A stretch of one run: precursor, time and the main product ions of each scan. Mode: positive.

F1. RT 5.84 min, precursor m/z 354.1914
No.;mass;Abund
1;88.0394;0.779
2;95.0857;0.203
3;175.1121;0.308
4;202.1225;0.285
5;203.1069;0.401
6;230.1192;0.107
7;234.1487;0.144
8;235.1329;0.144
9;262.1452;0.255
10;294.1692;0.465
11;319.1546;0.118
12;322.1297;0.144
13;337.1655;0.161
14;354.1933;1.000

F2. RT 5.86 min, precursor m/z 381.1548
No.;mass;Abund
1;171.1173;0.221
2;215.1071;0.269
3;229.1221;0.214
4;243.1017;0.242
5;257.1179;0.233
6;271.1331;0.267
7;289.1436;0.218
8;303.1227;0.263
9;317.1381;0.317
10;317.1753;0.239
11;345.1335;0.223
12;345.1710;0.243
13;363.1438;0.383
14;381.1534;1.000

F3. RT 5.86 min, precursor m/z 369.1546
No.;mass;Abund
1;189.0911;0.559
2;203.1068;0.645
3;217.0869;0.595
4;217.1227;0.724
5;231.1024;0.771
6;245.1171;0.712
7;259.1326;0.675
8;263.1284;0.628
9;273.1123;0.695
10;287.1279;0.739
11;291.1230;0.953
12;305.1383;1.000
13;333.1338;0.649
14;351.1421;0.718

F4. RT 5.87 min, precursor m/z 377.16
No.;mass;Abund
1;225.1276;0.147
2;243.1380;0.154
3;253.1232;0.141
4;267.1382;0.123
5;285.1486;0.202
6;299.1278;0.164
7;313.1433;0.254
8;317.1398;0.130
9;331.1546;0.251
10;341.1393;0.156
11;345.1397;0.144
12;359.1499;0.319
13;359.1880;0.124
14;377.1603;1.000

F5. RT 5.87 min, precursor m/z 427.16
No.;mass;Abund
1;173.0967;0.584
2;215.1066;0.462
3;227.1084;0.468
4;243.1031;0.534
5;257.1171;0.476
6;271.0968;0.580
7;289.1068;0.552
8;303.1225;0.471
9;317.1016;0.531
10;331.1180;0.721
11;331.1548;0.537
12;349.1285;0.661
13;363.1444;0.517
14;427.1632;1.000

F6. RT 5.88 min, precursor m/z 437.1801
No.;mass;Abund
1;157.1010;0.521
2;243.1006;0.528
3;253.1237;0.602
4;257.1154;0.588
5;271.1333;0.602
6;313.1430;0.668
7;341.1396;0.672
8;355.1545;0.753
9;359.1495;0.672
10;373.1659;0.930
11;391.1801;0.552
12;401.1545;0.691
13;405.1647;0.616
14;419.1725;1.000

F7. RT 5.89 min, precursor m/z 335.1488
No.;mass;Abund
1;157.1015;0.238
2;173.0963;0.230
3;215.1071;0.246
4;229.1224;0.329
5;243.1372;0.319
6;257.1171;0.273
7;271.1330;0.393
8;271.1690;0.234
9;275.1291;0.254
10;289.1436;0.556
11;299.1279;0.219
12;317.1389;0.495
13;317.1750;0.234
14;335.1487;1.000

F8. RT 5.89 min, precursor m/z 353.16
No.;mass;Abund
1;173.0965;0.512
2;201.0911;0.498
3;215.1071;0.594
4;229.1226;0.776
5;247.1328;0.499
6;257.1172;0.526
7;271.1331;0.669
8;275.1279;0.693
9;289.1437;0.967
10;293.1401;0.487
11;307.1538;0.632
12;317.1387;0.626
13;335.1490;1.000
14;353.1603;0.947

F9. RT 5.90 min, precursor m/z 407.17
No.;mass;Abund
1;255.1379;0.167
2;269.1173;0.193
3;283.1329;0.258
4;297.1485;0.180
5;301.1431;0.197
6;311.1280;0.184
7;325.1436;0.172
8;329.1387;0.205
9;343.1548;0.316
10;361.1665;0.183
11;371.1476;0.177
12;375.1501;0.176
13;389.1591;0.450
14;407.1705;1.000

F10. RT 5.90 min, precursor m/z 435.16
No.;mass;Abund
1;89.0598;0.523
2;157.1021;0.474
3;283.1341;0.491
4;297.1112;0.505
5;315.1244;0.468
6;329.1412;0.481
7;343.1557;0.625
8;357.1346;0.576
9;371.1509;0.743
10;371.1876;0.675
11;399.1851;0.629
12;403.1392;0.502
13;417.1487;1.000
14;417.2051;0.557

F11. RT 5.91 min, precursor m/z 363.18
No.;mass;Abund
1;229.1225;0.408
2;257.1174;0.404
3;257.1541;0.397
4;271.1334;0.369
5;285.1174;0.380
6;285.1451;0.394
7;299.1279;0.481
8;299.1641;0.707
9;317.1386;0.657
10;317.1755;0.444
11;327.1595;0.599
12;345.1337;0.663
13;345.1712;0.855
14;363.1824;1.000

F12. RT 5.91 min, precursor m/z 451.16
No.;mass;Abund
1;83.0493;0.081
2;101.0598;0.080
3;111.0442;0.296
4;129.0548;0.151
5;155.0705;1.000
6;173.0812;0.989
7;199.0954;0.076
8;217.1074;0.937
9;261.1337;0.105
10;389.1853;0.085
11;415.1779;0.051
12;433.1481;0.061
13;433.2023;0.264
14;451.1548;0.456

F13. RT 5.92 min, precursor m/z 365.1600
No.;mass;Abund
1;171.1167;0.293
2;227.1070;0.297
3;241.1230;0.343
4;245.1171;0.258
5;259.1332;0.274
6;273.1485;0.248
7;283.1331;0.281
8;287.1281;0.298
9;301.1433;0.464
10;305.1381;0.274
11;319.1543;0.334
12;329.1389;0.338
13;347.1499;0.609
14;365.1601;1.000

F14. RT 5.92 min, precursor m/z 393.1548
No.;mass;Abund
1;241.1226;0.180
2;255.1378;0.145
3;269.1175;0.159
4;283.1327;0.167
5;287.1284;0.162
6;301.1441;0.152
7;311.1642;0.151
8;315.1225;0.203
9;329.1388;0.223
10;329.1749;0.177
11;361.1326;0.154
12;375.1412;0.236
13;375.1871;0.156
14;393.1541;1.000

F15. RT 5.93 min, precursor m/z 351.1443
No.;mass;Abund
1;157.1015;0.216
2;227.1075;0.236
3;245.1169;0.289
4;259.1324;0.246
5;273.1125;0.253
6;273.1452;0.217
7;287.1280;0.304
8;287.1640;0.263
9;291.1239;0.214
10;305.1378;0.328
11;315.1591;0.260
12;333.1325;0.375
13;333.1702;0.331
14;351.1432;1.000

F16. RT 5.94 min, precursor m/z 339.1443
No.;mass;Abund
1;100.0758;0.685
2;173.0964;0.451
3;201.0913;0.378
4;203.1398;0.477
5;215.1078;0.540
6;219.1018;0.396
7;233.1169;0.547
8;261.1124;0.646
9;275.1280;0.459
10;279.1229;0.423
11;307.1161;0.371
12;321.1338;0.602
13;321.1706;0.375
14;339.1431;1.000

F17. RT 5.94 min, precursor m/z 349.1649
No.;mass;Abund
1;157.1014;0.304
2;171.1170;0.275
3;215.1072;0.262
4;229.1223;0.267
5;243.1013;0.232
6;243.1374;0.294
7;257.1541;0.299
8;271.1334;0.270
9;285.1485;0.449
10;289.1448;0.265
11;303.1589;0.547
12;313.1434;0.396
13;331.1548;0.661
14;349.1661;1.000

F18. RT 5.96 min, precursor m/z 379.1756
No.;mass;Abund
1;241.1223;0.343
2;269.1170;0.322
3;273.1144;0.356
4;273.1440;0.307
5;297.1483;0.327
6;301.1433;0.443
7;315.1226;0.325
8;315.1590;0.656
9;333.1706;0.390
10;343.1546;0.536
11;347.1131;0.329
12;361.1272;0.370
13;361.1661;0.740
14;379.1768;1.000

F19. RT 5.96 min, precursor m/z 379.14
No.;mass;Abund
1;157.1012;0.146
2;213.1277;0.149
3;241.1226;0.180
4;255.1375;0.210
5;269.1534;0.146
6;297.1482;0.204
7;301.1435;0.170
8;315.1231;0.151
9;315.1590;0.326
10;333.1703;0.198
11;343.1549;0.294
12;361.1277;0.166
13;361.1659;0.362
14;379.1373;1.000

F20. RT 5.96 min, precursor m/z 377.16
No.;mass;Abund
1;211.1121;0.149
2;239.1076;0.112
3;253.1219;0.142
4;267.1385;0.131
5;271.1331;0.172
6;285.1489;0.155
7;299.1282;0.134
8;313.1432;0.252
9;317.1401;0.130
10;331.1545;0.270
11;341.1389;0.194
12;359.1495;0.260
13;359.1873;0.113
14;377.1593;1.000

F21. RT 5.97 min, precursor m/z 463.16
No.;mass;Abund
1;93.0703;0.549
2;119.0858;0.580
3;133.0652;0.498
4;227.1081;0.532
5;239.1432;0.505
6;325.1444;0.517
7;367.1563;0.558
8;381.1702;0.518
9;399.1833;0.514
10;409.1650;0.492
11;417.1931;0.709
12;427.1748;0.721
13;445.1965;1.000
14;447.3474;0.558

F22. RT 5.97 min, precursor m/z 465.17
No.;mass;Abund
1;95.0493;0.481
2;173.0960;0.585
3;253.1224;0.487
4;281.1169;0.543
5;313.1438;0.479
6;341.1389;0.503
7;355.1540;0.667
8;369.1340;0.518
9;387.1449;0.752
10;401.1602;0.622
11;419.1709;0.512
12;429.1943;0.478
13;433.1482;0.718
14;447.1589;1.000

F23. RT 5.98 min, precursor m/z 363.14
No.;mass;Abund
1;157.1013;0.127
2;243.1373;0.123
3;257.1172;0.129
4;257.1540;0.134
5;271.1350;0.123
6;285.1455;0.121
7;299.1279;0.146
8;299.1638;0.196
9;317.1388;0.183
10;317.1752;0.162
11;327.1593;0.159
12;345.1336;0.193
13;345.1713;0.260
14;363.1429;1.000

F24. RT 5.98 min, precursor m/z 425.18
No.;mass;Abund
1;227.1077;0.629
2;241.1232;0.795
3;245.1172;0.606
4;255.1029;0.601
5;259.0957;0.639
6;269.1174;0.701
7;287.1280;0.741
8;301.1437;0.823
9;315.1228;0.653
10;329.1387;0.846
11;343.1556;0.713
12;347.1502;0.770
13;361.1679;0.729
14;407.1748;1.000

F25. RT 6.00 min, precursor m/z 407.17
No.;mass;Abund
1;227.1071;0.186
2;255.1384;0.180
3;269.1173;0.201
4;283.1332;0.212
5;301.1432;0.178
6;315.1593;0.214
7;325.1436;0.181
8;329.1391;0.280
9;343.1544;0.295
10;361.1654;0.222
11;371.1460;0.192
12;375.1514;0.170
13;389.1612;0.386
14;407.1705;1.000

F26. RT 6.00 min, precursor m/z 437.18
No.;mass;Abund
1;197.1346;0.513
2;211.1120;0.553
3;227.1073;0.665
4;281.1180;0.534
5;285.1123;0.545
6;295.1324;0.556
7;299.1277;0.626
8;313.1439;0.532
9;341.1395;0.664
10;355.1548;0.761
11;359.1500;0.787
12;373.1660;0.738
13;391.1808;0.533
14;419.1715;1.000

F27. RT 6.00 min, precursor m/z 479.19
No.;mass;Abund
1;135.0803;0.133
2;147.0803;0.140
3;173.0962;0.132
4;211.1126;0.140
5;239.1068;0.134
6;295.1332;0.136
7;309.1121;0.133
8;309.1487;0.132
9;341.1378;0.141
10;415.1769;0.145
11;443.1718;0.137
12;447.3442;0.213
13;461.1787;0.146
14;479.1968;1.000

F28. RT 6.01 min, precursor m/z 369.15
No.;mass;Abund
1;187.1120;0.573
2;189.0906;0.549
3;203.1068;0.645
4;217.1227;0.586
5;231.1017;0.690
6;245.1165;0.916
7;259.1331;0.608
8;273.1121;0.823
9;291.1223;1.000
10;305.1378;0.759
11;319.1177;0.777
12;333.1343;0.608
13;351.1448;0.812
14;369.1519;0.934

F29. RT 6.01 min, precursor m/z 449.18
No.;mass;Abund
1;145.1012;0.624
2;185.0962;0.582
3;279.1379;0.523
4;297.1488;0.603
5;311.1273;0.590
6;325.1446;0.580
7;343.1557;0.697
8;371.1512;0.781
9;385.1648;0.891
10;403.1786;0.652
11;413.1965;0.542
12;417.1631;0.707
13;431.1716;1.000
14;447.3474;0.604

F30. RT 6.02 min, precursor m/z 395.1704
No.;mass;Abund
1;229.1229;0.402
2;257.1174;0.364
3;271.1330;0.643
4;285.1485;0.404
5;289.1437;0.452
6;299.1278;0.513
7;313.1435;0.468
8;317.1386;0.634
9;331.1544;0.695
10;349.1654;0.459
11;359.1496;0.587
12;363.1464;0.393
13;377.1593;0.804
14;395.1706;1.000

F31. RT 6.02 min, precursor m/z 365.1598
No.;mass;Abund
1;199.1123;0.257
2;227.1071;0.261
3;241.1225;0.254
4;255.1383;0.235
5;259.1329;0.280
6;273.1457;0.239
7;287.1281;0.311
8;301.1436;0.412
9;305.1393;0.252
10;319.1546;0.455
11;329.1382;0.307
12;347.1500;0.550
13;347.1868;0.223
14;365.1604;1.000

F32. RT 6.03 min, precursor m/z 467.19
No.;mass;Abund
1;175.0756;0.368
2;241.0861;0.328
3;283.0958;0.387
4;329.1391;0.356
5;343.1557;0.351
6;357.1331;0.334
7;371.1499;0.554
8;389.1599;0.349
9;403.1820;0.443
10;417.1586;0.473
11;435.1278;0.385
12;435.1731;0.333
13;447.3470;0.345
14;467.1967;1.000

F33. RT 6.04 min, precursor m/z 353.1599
No.;mass;Abund
1;159.1171;0.358
2;173.0967;0.357
3;201.0916;0.401
4;215.1071;0.443
5;229.1226;0.562
6;247.1336;0.424
7;257.1179;0.434
8;271.1331;0.410
9;275.1279;0.587
10;289.1432;0.872
11;307.1539;0.523
12;317.1388;0.626
13;335.1489;0.772
14;353.1603;1.000

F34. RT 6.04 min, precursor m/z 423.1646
No.;mass;Abund
1;253.1223;0.128
2;285.1140;0.126
3;299.1277;0.154
4;313.1427;0.146
5;317.1388;0.127
6;327.1231;0.144
7;345.1336;0.184
8;359.1487;0.187
9;359.1849;0.153
10;363.1457;0.166
11;387.1841;0.141
12;391.1406;0.184
13;405.1483;0.230
14;423.1679;1.000

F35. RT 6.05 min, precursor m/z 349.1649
No.;mass;Abund
1;157.1014;0.230
2;197.1323;0.228
3;215.1069;0.226
4;229.1226;0.297
5;243.1378;0.402
6;257.1534;0.321
7;271.1328;0.370
8;285.1485;0.581
9;289.1440;0.276
10;303.1225;0.271
11;303.1591;0.566
12;313.1432;0.297
13;331.1547;0.734
14;349.1664;1.000

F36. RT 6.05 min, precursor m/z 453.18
No.;mass;Abund
1;109.0649;0.163
2;215.1076;0.170
3;269.1172;0.193
4;283.1318;0.159
5;297.1122;0.214
6;329.1390;0.197
7;357.1340;0.193
8;375.1445;0.263
9;389.1596;0.203
10;403.1395;0.173
11;417.1454;0.167
12;421.1544;0.240
13;435.1600;0.172
14;453.1754;1.000

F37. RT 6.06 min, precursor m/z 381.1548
No.;mass;Abund
1;215.1070;0.341
2;229.1227;0.310
3;243.1024;0.269
4;257.1171;0.370
5;275.1283;0.272
6;303.1225;0.444
7;317.1384;0.372
8;317.1750;0.266
9;335.1490;0.307
10;345.1692;0.277
11;349.1298;0.281
12;363.1439;0.425
13;363.1814;0.288
14;381.1532;1.000

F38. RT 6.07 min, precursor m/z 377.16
No.;mass;Abund
1;211.1123;0.131
2;225.1282;0.133
3;253.1223;0.139
4;271.1336;0.170
5;285.1491;0.164
6;299.1276;0.163
7;313.1430;0.260
8;317.1393;0.140
9;331.1542;0.256
10;341.1386;0.167
11;345.1359;0.147
12;359.1497;0.318
13;359.1880;0.133
14;377.1595;1.000

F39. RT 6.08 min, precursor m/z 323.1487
No.;mass;Abund
1;157.1011;0.348
2;159.1171;0.335
3;171.1174;0.351
4;189.0913;0.339
5;199.1115;0.320
6;203.1063;0.394
7;217.1228;0.484
8;231.1375;0.391
9;245.1175;0.547
10;259.1339;0.550
11;277.1446;0.529
12;287.1284;0.423
13;305.1393;0.665
14;323.1505;1.000

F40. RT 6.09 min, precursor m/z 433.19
No.;mass;Abund
1;107.0857;0.128
2;173.0965;0.114
3;187.1123;0.111
4;211.1118;0.123
5;215.1076;0.111
6;281.1541;0.132
7;327.1599;0.121
8;341.1754;0.125
9;351.1606;0.133
10;355.1552;0.152
11;369.1694;0.180
12;387.1829;0.180
13;415.1781;0.273
14;433.1908;1.000

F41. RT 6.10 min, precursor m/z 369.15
No.;mass;Abund
1;203.1068;0.516
2;217.0871;0.502
3;231.1024;0.890
4;245.1173;0.908
5;259.0974;0.503
6;262.9807;0.494
7;273.1122;0.596
8;291.1223;0.601
9;305.1380;0.735
10;319.1176;0.502
11;333.1329;0.529
12;337.0178;0.611
13;351.1421;0.616
14;369.1530;1.000

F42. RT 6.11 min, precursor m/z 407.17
No.;mass;Abund
1;241.1228;0.138
2;269.1176;0.143
3;283.1326;0.219
4;297.1489;0.138
5;301.1433;0.141
6;311.1274;0.139
7;315.1588;0.134
8;325.1436;0.140
9;329.1390;0.221
10;343.1544;0.273
11;361.1653;0.225
12;371.1493;0.134
13;389.1568;0.296
14;407.1697;1.000

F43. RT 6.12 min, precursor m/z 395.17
No.;mass;Abund
1;215.1080;0.272
2;229.1228;0.304
3;257.1174;0.298
4;271.1328;0.413
5;285.1483;0.299
6;289.1436;0.291
7;299.1277;0.287
8;313.1429;0.279
9;317.1386;0.442
10;331.1563;0.492
11;359.1493;0.358
12;363.1528;0.274
13;377.1592;0.605
14;395.1725;1.000

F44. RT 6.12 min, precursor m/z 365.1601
No.;mass;Abund
1;171.1168;0.267
2;185.0962;0.262
3;227.1071;0.274
4;241.1228;0.306
5;259.1331;0.320
6;283.1328;0.253
7;287.1277;0.402
8;301.1430;0.541
9;305.1393;0.288
10;319.1541;0.466
11;329.1386;0.301
12;347.1492;0.538
13;347.1862;0.286
14;365.1599;1.000

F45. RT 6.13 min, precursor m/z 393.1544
No.;mass;Abund
1;241.1227;0.155
2;255.1381;0.148
3;269.1173;0.143
4;287.1281;0.163
5;301.1433;0.131
6;315.1229;0.138
7;315.1598;0.126
8;329.1393;0.188
9;329.1750;0.148
10;347.1489;0.139
11;361.1316;0.128
12;375.1412;0.182
13;375.1857;0.163
14;393.1533;1.000

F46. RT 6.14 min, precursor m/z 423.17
No.;mass;Abund
1;173.0964;0.137
2;211.1122;0.145
3;257.1172;0.153
4;299.1276;0.174
5;313.1432;0.174
6;327.1224;0.162
7;327.1594;0.144
8;345.1337;0.192
9;345.1660;0.146
10;359.1555;0.163
11;387.1855;0.151
12;391.1399;0.168
13;405.1496;0.265
14;423.1680;1.000

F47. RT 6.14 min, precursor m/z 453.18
No.;mass;Abund
1;161.0959;0.219
2;173.0965;0.183
3;189.0912;0.183
4;241.1225;0.180
5;269.1175;0.239
6;329.1390;0.197
7;357.1322;0.234
8;357.1705;0.174
9;375.1437;0.196
10;389.1600;0.179
11;421.1562;0.195
12;435.1610;0.234
13;447.3470;0.191
14;453.1804;1.000

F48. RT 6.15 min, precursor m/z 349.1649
No.;mass;Abund
1;187.1122;0.232
2;215.1059;0.232
3;225.1272;0.242
4;229.1225;0.372
5;243.1377;0.409
6;257.1537;0.357
7;271.1332;0.305
8;285.1488;0.543
9;289.1441;0.267
10;303.1590;0.588
11;313.1432;0.343
12;331.1176;0.247
13;331.1548;0.695
14;349.1660;1.000

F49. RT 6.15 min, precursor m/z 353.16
No.;mass;Abund
1;173.0967;0.509
2;187.1118;0.521
3;215.1074;0.603
4;229.1227;0.731
5;247.1332;0.670
6;271.1328;0.486
7;275.1278;0.752
8;289.1436;0.902
9;293.1390;0.562
10;303.1230;0.501
11;307.1541;0.595
12;317.1385;0.678
13;335.1491;1.000
14;353.1598;0.914

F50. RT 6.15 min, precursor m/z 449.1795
No.;mass;Abund
1;107.0857;0.503
2;114.0917;0.724
3;145.1340;0.879
4;283.1322;0.484
5;325.1437;0.450
6;339.1604;0.525
7;343.1538;0.531
8;353.1393;0.475
9;367.1550;0.515
10;371.1499;0.591
11;385.1652;0.721
12;389.1620;0.472
13;403.1728;0.607
14;431.1676;1.000

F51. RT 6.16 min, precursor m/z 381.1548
No.;mass;Abund
1;229.1222;0.244
2;243.1018;0.264
3;257.1175;0.356
4;261.1122;0.248
5;275.1285;0.261
6;303.1229;0.362
7;317.1390;0.297
8;317.1753;0.280
9;331.1172;0.244
10;345.1712;0.312
11;349.1274;0.254
12;363.1442;0.406
13;363.1826;0.258
14;381.1534;1.000

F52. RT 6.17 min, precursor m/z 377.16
No.;mass;Abund
1;129.0549;0.154
2;225.1279;0.155
3;229.1222;0.141
4;243.1379;0.147
5;271.1332;0.138
6;285.1489;0.177
7;299.1276;0.167
8;313.1431;0.268
9;313.1798;0.147
10;317.1396;0.173
11;331.1545;0.280
12;341.1387;0.173
13;359.1493;0.303
14;377.1590;1.000

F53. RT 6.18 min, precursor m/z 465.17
No.;mass;Abund
1;135.0804;0.523
2;161.0963;0.588
3;201.0913;0.534
4;237.1280;0.505
5;253.1218;0.499
6;267.1375;0.509
7;313.1431;0.569
8;341.1382;0.537
9;387.1437;0.869
10;411.1806;0.507
11;415.1406;0.537
12;433.1503;0.678
13;447.1551;1.000
14;447.3482;0.573

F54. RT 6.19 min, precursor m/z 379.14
No.;mass;Abund
1;199.1120;0.204
2;241.1223;0.207
3;255.1380;0.250
4;269.1534;0.221
5;273.1120;0.204
6;287.1284;0.172
7;297.1480;0.189
8;301.1430;0.273
9;315.1590;0.346
10;319.1551;0.177
11;333.1705;0.224
12;343.1547;0.292
13;361.1654;0.387
14;379.1375;1.000

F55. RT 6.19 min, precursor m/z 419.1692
No.;mass;Abund
1;157.1013;0.076
2;189.0914;0.072
3;285.1477;0.079
4;327.1598;0.077
5;341.1374;0.076
6;355.1534;0.107
7;359.1503;0.083
8;373.1621;0.116
9;383.1442;0.096
10;383.1869;0.075
11;387.1501;0.096
12;401.1556;0.177
13;401.1989;0.074
14;419.1697;1.000

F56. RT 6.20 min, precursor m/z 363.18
No.;mass;Abund
1;171.1174;0.342
2;215.1074;0.355
3;257.1172;0.430
4;257.1541;0.332
5;271.1334;0.393
6;271.1693;0.460
7;285.1176;0.338
8;299.1639;0.710
9;317.1382;0.404
10;317.1751;0.500
11;327.1594;0.533
12;345.1338;0.552
13;345.1711;0.803
14;363.1823;1.000

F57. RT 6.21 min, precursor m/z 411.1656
No.;mass;Abund
1;231.1025;0.298
2;245.1173;0.333
3;273.1126;0.413
4;287.1277;0.360
5;301.1070;0.315
6;301.1439;0.303
7;315.1230;0.372
8;333.1339;0.430
9;347.1498;0.338
10;365.1580;0.257
11;375.1409;0.279
12;379.1387;0.402
13;393.1508;0.472
14;411.1690;1.000

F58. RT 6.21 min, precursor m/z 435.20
No.;mass;Abund
1;241.1233;0.657
2;253.1222;0.551
3;269.1170;0.524
4;297.1126;0.623
5;311.1273;0.617
6;329.1387;0.569
7;353.1753;0.707
8;357.1710;0.525
9;371.1909;0.806
10;389.1597;0.569
11;399.1822;0.835
12;403.1380;0.845
13;417.1446;1.000
14;417.2029;0.831

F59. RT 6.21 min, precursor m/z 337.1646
No.;mass;Abund
1;171.1166;0.419
2;189.0912;0.399
3;203.1069;0.425
4;231.1023;0.467
5;231.1383;0.596
6;245.1177;0.401
7;245.1536;0.479
8;255.1384;0.394
9;259.1334;0.535
10;273.1485;0.748
11;291.1593;0.650
12;301.1432;0.614
13;319.1541;1.000
14;337.1649;0.956

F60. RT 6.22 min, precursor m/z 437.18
No.;mass;Abund
1;285.1126;0.520
2;299.1281;0.570
3;313.1436;0.693
4;327.1224;0.592
5;331.1544;0.526
6;341.1387;0.617
7;355.1549;0.550
8;359.1500;0.854
9;373.1673;0.748
10;387.1442;0.576
11;391.1775;0.542
12;401.1555;0.579
13;405.1588;0.586
14;419.1694;1.000

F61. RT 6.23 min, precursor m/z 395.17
No.;mass;Abund
1;215.1073;0.299
2;229.1223;0.357
3;243.1382;0.284
4;271.1328;0.404
5;285.1484;0.282
6;289.1437;0.283
7;299.1281;0.338
8;317.1389;0.396
9;331.1544;0.478
10;349.1662;0.290
11;359.1490;0.391
12;363.1477;0.281
13;377.1605;0.584
14;395.1713;1.000

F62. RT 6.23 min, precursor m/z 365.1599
No.;mass;Abund
1;227.1073;0.301
2;241.1227;0.296
3;259.1333;0.368
4;269.1175;0.285
5;273.1479;0.278
6;287.1278;0.446
7;301.1432;0.564
8;301.1792;0.270
9;319.1545;0.461
10;329.1386;0.359
11;333.1347;0.265
12;347.1498;0.594
13;347.1864;0.310
14;365.1594;1.000

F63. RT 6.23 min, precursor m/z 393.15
No.;mass;Abund
1;227.1073;0.144
2;269.1173;0.144
3;301.1441;0.128
4;315.1229;0.179
5;315.1591;0.160
6;329.1388;0.152
7;329.1753;0.136
8;333.1342;0.149
9;347.1494;0.135
10;357.1711;0.153
11;361.1290;0.156
12;375.1395;0.200
13;375.1855;0.160
14;393.1530;1.000

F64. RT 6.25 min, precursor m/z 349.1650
No.;mass;Abund
1;145.1012;0.227
2;157.1014;0.274
3;225.1279;0.246
4;229.1223;0.278
5;243.1023;0.235
6;243.1384;0.380
7;257.1535;0.288
8;271.1331;0.265
9;285.1487;0.419
10;289.1443;0.239
11;303.1591;0.502
12;313.1434;0.268
13;331.1544;0.575
14;349.1657;1.000

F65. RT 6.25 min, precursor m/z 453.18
No.;mass;Abund
1;255.1019;0.176
2;257.1179;0.154
3;287.1281;0.183
4;297.1117;0.193
5;311.1271;0.160
6;315.1598;0.165
7;329.1383;0.167
8;357.1328;0.215
9;375.1427;0.193
10;389.1615;0.181
11;421.1528;0.182
12;435.1571;0.228
13;447.3482;0.199
14;453.1805;1.000

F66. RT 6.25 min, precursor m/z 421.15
No.;mass;Abund
1;255.1377;0.094
2;279.1400;0.101
3;283.1324;0.105
4;297.1484;0.150
5;325.1438;0.128
6;329.1393;0.095
7;339.1602;0.113
8;343.1561;0.112
9;357.1722;0.117
10;375.1825;0.098
11;385.1633;0.098
12;403.1370;0.099
13;403.1812;0.207
14;421.1477;1.000

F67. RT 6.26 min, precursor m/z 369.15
No.;mass;Abund
1;189.0908;0.610
2;203.1069;0.845
3;213.0916;0.555
4;217.0868;0.534
5;217.1228;0.791
6;231.1015;0.854
7;245.1173;0.681
8;259.1343;0.522
9;273.1120;0.752
10;291.1227;1.000
11;305.1386;0.683
12;305.1747;0.559
13;319.1178;0.620
14;351.1444;0.671

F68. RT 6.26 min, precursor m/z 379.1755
No.;mass;Abund
1;241.1219;0.326
2;255.1387;0.359
3;273.1480;0.368
4;283.1326;0.397
5;287.1283;0.339
6;287.1641;0.374
7;297.1485;0.415
8;301.1431;0.452
9;315.1590;0.717
10;333.1701;0.426
11;343.1550;0.574
12;361.1277;0.356
13;361.1658;0.911
14;379.1765;1.000

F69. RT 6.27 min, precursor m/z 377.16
No.;mass;Abund
1;171.1171;0.141
2;253.1233;0.138
3;271.1328;0.189
4;285.1488;0.144
5;295.1326;0.119
6;299.1277;0.137
7;299.1641;0.128
8;313.1432;0.224
9;331.1544;0.243
10;341.1396;0.136
11;345.1378;0.142
12;359.1491;0.269
13;359.1866;0.174
14;377.1595;1.000

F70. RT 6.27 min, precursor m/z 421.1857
No.;mass;Abund
1;183.1167;0.213
2;241.1227;0.200
3;283.1331;0.240
4;297.1480;0.256
5;311.1643;0.299
6;325.1438;0.204
7;343.1173;0.220
8;343.1557;0.276
9;357.1701;0.346
10;361.1668;0.208
11;375.1862;0.232
12;385.1637;0.265
13;403.1790;0.443
14;421.1904;1.000

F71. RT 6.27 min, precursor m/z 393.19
No.;mass;Abund
1;255.1392;0.690
2;269.1178;0.796
3;283.1327;0.641
4;287.1278;0.737
5;301.1441;0.685
6;315.1228;0.863
7;329.1383;0.786
8;329.1755;0.823
9;333.1336;0.719
10;347.1497;0.647
11;357.1697;0.694
12;375.1381;0.941
13;375.1851;1.000
14;393.1923;0.674

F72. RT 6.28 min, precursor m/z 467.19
No.;mass;Abund
1;135.0802;0.594
2;173.0965;0.740
3;243.1013;0.600
4;283.1325;0.610
5;311.1265;0.803
6;329.1367;0.865
7;343.1547;0.828
8;371.1500;0.773
9;375.1466;0.635
10;389.1608;0.603
11;431.1702;0.749
12;435.1710;0.692
13;447.3466;0.723
14;449.1830;1.000

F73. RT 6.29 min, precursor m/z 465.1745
No.;mass;Abund
1;128.1072;0.113
2;159.1497;0.116
3;225.1288;0.074
4;253.1234;0.107
5;295.1335;0.082
6;341.1411;0.080
7;369.1365;0.077
8;387.1461;0.086
9;401.1621;0.091
10;421.1857;0.173
11;433.1492;0.136
12;447.1696;0.127
13;447.3461;0.104
14;465.1775;1.000

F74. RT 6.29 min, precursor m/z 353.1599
No.;mass;Abund
1;173.0966;0.522
2;187.1119;0.520
3;215.1064;0.567
4;229.1224;0.725
5;233.1178;0.493
6;247.1329;0.644
7;257.1172;0.636
8;275.1279;0.818
9;289.1435;0.872
10;293.1382;0.526
11;307.1536;0.652
12;317.1382;0.649
13;335.1488;0.879
14;353.1602;1.000

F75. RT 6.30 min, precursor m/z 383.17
No.;mass;Abund
1;173.0966;0.568
2;217.0865;0.562
3;217.1225;0.535
4;231.1016;0.658
5;245.1170;0.851
6;259.1342;0.693
7;273.1121;0.569
8;287.1277;0.917
9;301.1429;0.654
10;305.1383;1.000
11;319.1546;0.834
12;333.1334;0.686
13;347.1497;0.647
14;365.1596;0.856

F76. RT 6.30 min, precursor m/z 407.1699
No.;mass;Abund
1;241.1223;0.203
2;255.1382;0.166
3;283.1328;0.196
4;297.1482;0.172
5;301.1430;0.171
6;311.1274;0.143
7;315.1591;0.156
8;325.1434;0.142
9;329.1385;0.197
10;343.1546;0.230
11;361.1656;0.149
12;375.1461;0.143
13;389.1569;0.289
14;407.1695;1.000

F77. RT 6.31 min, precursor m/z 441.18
No.;mass;Abund
1;201.0913;0.294
2;239.1067;0.274
3;243.1020;0.302
4;257.1177;0.404
5;285.1124;0.436
6;303.1228;0.373
7;317.1389;0.323
8;331.1181;0.316
9;345.1336;0.420
10;349.1300;0.284
11;363.1439;0.498
12;391.1362;0.396
13;409.1530;0.351
14;441.1816;1.000

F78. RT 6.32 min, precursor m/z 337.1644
No.;mass;Abund
1;171.1169;0.284
2;189.0911;0.271
3;203.1066;0.307
4;213.1275;0.294
5;231.1016;0.288
6;231.1379;0.321
7;245.1180;0.270
8;245.1535;0.321
9;259.1334;0.335
10;273.1488;0.567
11;291.1592;0.395
12;301.1432;0.395
13;319.1541;0.590
14;337.1641;1.000

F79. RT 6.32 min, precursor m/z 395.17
No.;mass;Abund
1;229.1223;0.393
2;243.1014;0.327
3;257.1181;0.378
4;271.1328;0.374
5;285.1480;0.348
6;289.1433;0.333
7;299.1280;0.402
8;303.1589;0.329
9;317.1386;0.512
10;331.1542;0.504
11;359.1490;0.492
12;363.1467;0.336
13;377.1599;0.632
14;395.1715;1.000

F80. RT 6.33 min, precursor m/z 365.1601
No.;mass;Abund
1;157.1015;0.276
2;227.1077;0.258
3;245.1171;0.254
4;259.1337;0.330
5;273.1486;0.311
6;287.1278;0.385
7;301.1432;0.442
8;301.1795;0.275
9;319.1544;0.385
10;329.1382;0.276
11;329.1749;0.256
12;347.1494;0.498
13;347.1870;0.294
14;365.1600;1.000

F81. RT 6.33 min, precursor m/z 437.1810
No.;mass;Abund
1;215.1073;0.543
2;253.1226;0.548
3;257.1169;0.575
4;271.1335;0.634
5;299.1282;0.560
6;313.1436;1.000
7;327.1234;0.699
8;341.1385;0.664
9;355.1515;0.544
10;359.1494;0.829
11;373.1653;0.681
12;391.1790;0.682
13;401.1546;0.628
14;419.1696;0.905

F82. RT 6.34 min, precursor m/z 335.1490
No.;mass;Abund
1;159.1169;0.234
2;187.1118;0.239
3;215.1074;0.221
4;229.1224;0.398
5;243.1384;0.344
6;257.1168;0.288
7;271.1331;0.335
8;271.1687;0.241
9;275.1281;0.270
10;289.1437;0.417
11;299.1639;0.249
12;317.1385;0.469
13;317.1752;0.385
14;335.1486;1.000

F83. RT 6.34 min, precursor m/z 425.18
No.;mass;Abund
1;227.1066;0.611
2;241.1231;0.559
3;273.1124;0.632
4;287.1273;0.604
5;301.1074;0.564
6;301.1439;0.834
7;315.1229;0.784
8;329.1391;0.913
9;333.1350;0.598
10;343.1544;0.609
11;347.1500;1.000
12;361.1646;0.697
13;389.1577;0.684
14;407.1725;0.733

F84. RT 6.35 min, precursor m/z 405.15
No.;mass;Abund
1;299.1282;0.070
2;313.1432;0.083
3;323.1641;0.086
4;327.1221;0.084
5;327.1599;0.081
6;341.1389;0.090
7;341.1761;0.128
8;359.1487;0.072
9;359.1863;0.090
10;369.1739;0.090
11;373.1269;0.096
12;387.1373;0.101
13;387.1833;0.134
14;405.1531;1.000

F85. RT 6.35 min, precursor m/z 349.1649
No.;mass;Abund
1;157.1012;0.236
2;201.1276;0.233
3;211.1117;0.236
4;215.1076;0.249
5;229.1228;0.280
6;243.1386;0.414
7;257.1534;0.369
8;271.1330;0.347
9;285.1487;0.545
10;289.1438;0.257
11;303.1591;0.532
12;313.1431;0.327
13;331.1544;0.716
14;349.1655;1.000

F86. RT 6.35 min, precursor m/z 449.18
No.;mass;Abund
1;109.0652;0.735
2;225.1281;0.651
3;265.1219;0.628
4;269.1177;0.666
5;283.1324;0.593
6;311.1266;0.596
7;325.1432;0.798
8;353.1382;0.626
9;371.1490;0.842
10;385.1653;0.628
11;399.1466;0.609
12;413.1598;0.628
13;417.1631;1.000
14;431.1676;0.833

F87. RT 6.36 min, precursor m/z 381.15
No.;mass;Abund
1;205.1227;0.285
2;215.1072;0.260
3;243.1016;0.295
4;243.1379;0.310
5;257.1175;0.279
6;275.1281;0.235
7;303.1226;0.357
8;317.1377;0.274
9;317.1753;0.250
10;335.1490;0.258
11;345.1703;0.235
12;363.1415;0.260
13;363.1842;0.271
14;381.1534;1.000

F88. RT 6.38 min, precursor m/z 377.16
No.;mass;Abund
1;225.1284;0.085
2;257.1537;0.088
3;271.1331;0.113
4;285.1483;0.116
5;299.1280;0.098
6;313.1432;0.169
7;313.1796;0.110
8;317.1390;0.096
9;331.1539;0.249
10;341.1402;0.098
11;341.1723;0.081
12;359.1491;0.206
13;359.1869;0.130
14;377.1588;1.000

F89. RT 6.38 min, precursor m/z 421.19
No.;mass;Abund
1;269.1172;0.241
2;269.1538;0.252
3;283.1328;0.236
4;297.1485;0.301
5;315.1223;0.236
6;325.1436;0.239
7;339.1593;0.257
8;343.1549;0.280
9;357.1706;0.434
10;375.1818;0.321
11;385.1642;0.361
12;389.1166;0.254
13;403.1778;0.482
14;421.1909;1.000

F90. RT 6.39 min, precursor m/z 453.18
No.;mass;Abund
1;215.1071;0.170
2;269.1171;0.171
3;283.1338;0.173
4;287.1279;0.172
5;297.1119;0.181
6;301.1426;0.151
7;311.1272;0.149
8;315.1227;0.197
9;329.1380;0.210
10;357.1337;0.185
11;375.1448;0.260
12;421.1490;0.223
13;435.1555;0.172
14;453.1786;1.000

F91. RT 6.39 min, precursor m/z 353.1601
No.;mass;Abund
1;145.1010;0.441
2;187.1117;0.553
3;201.0912;0.433
4;215.1070;0.631
5;229.1231;0.668
6;247.1332;0.556
7;257.1167;0.557
8;275.1278;1.000
9;289.1432;0.771
10;293.1385;0.549
11;307.1534;0.740
12;317.1377;0.525
13;335.1486;0.799
14;353.1597;0.991

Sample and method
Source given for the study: environmental samples
Acquired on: Q Exactive
Material: seawater dissolved organic matter
Extract: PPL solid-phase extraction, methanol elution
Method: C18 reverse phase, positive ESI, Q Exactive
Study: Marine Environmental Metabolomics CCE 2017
